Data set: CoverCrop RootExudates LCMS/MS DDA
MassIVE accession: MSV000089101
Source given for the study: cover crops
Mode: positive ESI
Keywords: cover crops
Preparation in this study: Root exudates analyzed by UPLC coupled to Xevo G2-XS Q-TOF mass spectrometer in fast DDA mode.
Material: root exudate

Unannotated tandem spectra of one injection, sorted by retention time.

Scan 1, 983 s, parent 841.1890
341.0175=67
357.0725=212
429.0928=55
558.0841=55
644.1600=202
758.9927=77
785.5087=61
841.1938=999

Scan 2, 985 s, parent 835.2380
222.0795=296
281.0547=449
282.0565=466
355.0693=753
356.0718=999
357.0628=572
357.0782=281
358.0666=489
359.0669=244
835.2460=859

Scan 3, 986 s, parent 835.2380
222.0824=297
281.0506=731
282.0602=251
283.0519=347
355.0732=771
356.0693=731
356.0823=252
357.0691=999
358.0699=520
835.2346=575

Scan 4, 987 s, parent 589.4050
107.9723=999
190.0569=247
249.9346=185
259.0843=196
317.1359=185
333.1794=360
335.9935=484
386.8799=185
522.2753=288

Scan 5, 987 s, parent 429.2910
90.9775=636
167.0737=999
175.9588=605
228.1813=817
229.1618=787
243.0668=545
284.9659=575
320.1900=727
402.2686=545
421.3042=666

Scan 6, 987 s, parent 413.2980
107.9731=428
123.9387=547
147.0363=785
191.0322=428
199.1014=880
211.1120=476
239.0785=999
261.1414=595
267.1609=642
351.2408=547

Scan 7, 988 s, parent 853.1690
208.1332=23
378.8770=16
379.1542=16
473.9229=22
539.9539=15
586.4600=15
613.1013=41
836.7886=25
839.0165=19
853.1725=999

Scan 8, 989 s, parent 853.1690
226.9583=17
487.3644=19
507.8830=24
582.2679=22
650.9088=18
708.4689=21
743.7612=18
794.9815=18
837.2915=37
853.1738=999

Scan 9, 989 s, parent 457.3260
90.9799=509
118.9667=358
154.1292=735
161.0222=886
213.1166=452
262.1442=396
275.1070=415
285.9200=999
307.2570=471
417.0431=415

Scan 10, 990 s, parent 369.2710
96.9202=395
107.9687=416
134.9976=708
161.1330=520
163.0821=562
176.1316=999
235.1231=583
285.2151=500
328.2932=479
329.9612=437

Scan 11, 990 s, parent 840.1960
343.0508=23
355.0793=24
430.4603=23
430.9172=48
472.9435=21
510.9016=21
552.1087=63
779.0457=22
808.6480=20
840.1954=999

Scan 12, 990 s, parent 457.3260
96.9138=605
159.0694=545
203.0327=999
215.1655=575
273.1469=605

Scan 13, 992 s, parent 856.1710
379.9176=412
430.9059=501
430.9219=476
447.9191=706
515.8907=897
517.9480=853
566.8535=412
566.8949=999
583.8865=824
695.9642=662

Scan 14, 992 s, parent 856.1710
226.9634=55
243.9481=46
354.8970=49
381.1128=88
430.9095=76
447.9080=90
448.8990=42
651.8511=56
719.8550=44
856.1644=999

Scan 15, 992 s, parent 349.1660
90.9778=171
122.9777=75
141.9635=72
172.9481=67
211.0007=168
216.9112=75
227.0373=125
263.0967=69
268.0560=350
268.0667=999

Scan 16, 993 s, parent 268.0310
103.9564=459
127.9541=143
128.9503=106
144.9828=216
147.0796=92
168.9817=939
186.0102=238
210.0092=999
211.0059=952
227.0361=345

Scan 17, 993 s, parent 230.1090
80.0482=24
107.0609=96
107.0686=28
121.0756=42
131.0609=70
148.0871=999
149.0713=86
149.0912=31
172.0863=72
189.1146=161

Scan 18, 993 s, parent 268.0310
103.9566=312
144.9830=220
147.0766=108
168.9836=563
186.0097=157
210.0062=619
210.0161=244
211.0057=999
227.0367=330
228.0528=117

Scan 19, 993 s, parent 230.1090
102.9584=35
107.0553=33
107.0630=83
131.0611=33
148.0878=999
149.0740=157
149.0904=58
149.0994=53
172.0910=44
189.1134=154

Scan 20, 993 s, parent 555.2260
268.0596=348
270.9398=94
309.0917=999
310.0930=108
336.9418=163
403.0770=103
407.2776=94
423.9271=110
432.1735=118
433.7675=176

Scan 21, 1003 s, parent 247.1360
83.0594=152
107.0603=73
124.0865=999
125.0877=103
146.8880=79
146.9341=109
147.9025=68
147.9094=54
147.9301=54
148.9266=87

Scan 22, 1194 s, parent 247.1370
83.0603=84
100.9269=113
107.0635=219
111.0110=127
124.0880=999
142.9890=119
148.0896=76
165.1179=235
188.9129=113
191.0134=402
